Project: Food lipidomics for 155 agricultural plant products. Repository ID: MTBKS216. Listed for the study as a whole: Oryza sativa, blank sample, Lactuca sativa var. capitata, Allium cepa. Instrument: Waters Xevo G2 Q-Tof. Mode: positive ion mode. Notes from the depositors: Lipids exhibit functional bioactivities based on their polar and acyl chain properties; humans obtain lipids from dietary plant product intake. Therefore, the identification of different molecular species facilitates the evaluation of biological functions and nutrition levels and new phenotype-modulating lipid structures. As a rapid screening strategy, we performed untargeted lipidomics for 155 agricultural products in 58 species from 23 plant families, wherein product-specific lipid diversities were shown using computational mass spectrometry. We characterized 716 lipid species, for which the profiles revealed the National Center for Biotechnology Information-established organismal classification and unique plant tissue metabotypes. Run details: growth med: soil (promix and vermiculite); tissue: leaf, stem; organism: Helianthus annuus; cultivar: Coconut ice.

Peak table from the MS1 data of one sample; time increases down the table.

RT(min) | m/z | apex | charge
2.97 | 181.085 | 5.1e2 | -
2.97 | 524.389 | 5.0e2 | -
2.97 | 712.504 | 4.1e2 | -
2.99 | 147.045 | 7.7e2 | -
2.99 | 847.558 | 3.3e2 | -
3.00 | 381.351 | 3.7e2 | -
3.00 | 491.383 | 3.2e2 | -
3.01 | 779.534 | 4.0e2 | -
3.02 | 129.104 | 3.4e2 | -
3.03 | 118.085 | 5.2e2 | -
3.03 | 171.152 | 3.8e2 | -
3.03 | 433.288 | 3.7e2 | -
3.03 | 443.315 | 3.2e2 | -
3.04 | 434.304 | 1.1e3 | -
3.04 | 421.271 | 5.6e2 | -
3.04 | 188.963 | 5.4e2 | -
3.04 | 813.524 | 3.9e2 | -
3.05 | 442.801 | 1.2e3 | -
3.05 | 283.266 | 6.8e2 | -
3.05 | 789.491 | 5.1e2 | -
3.05 | 420.779 | 4.8e2 | -
3.05 | 117.090 | 4.7e2 | -
3.05 | 149.922 | 3.9e2 | -
3.07 | 413.781 | 1.2e3 | 2
3.07 | 413.266 | 9.9e2 | -
3.07 | 188.955 | 5.6e2 | -
3.07 | 788.492 | 4.7e2 | -
3.07 | 565.397 | 4.3e2 | -
3.09 | 789.528 | 6.7e2 | -
3.09 | 422.277 | 6.3e2 | -
3.09 | 170.130 | 5.6e2 | -
3.09 | 450.365 | 4.0e2 | -
3.09 | 443.295 | 3.8e2 | -
3.11 | 181.122 | 1.4e3 | -
3.11 | 280.160 | 1.2e3 | -
3.11 | 798.581 | 8.7e2 | -
3.11 | 191.068 | 7.9e2 | -
3.11 | 422.322 | 4.5e2 | -
3.13 | 815.548 | 1.2e3 | -
3.13 | 814.561 | 1.1e3 | -
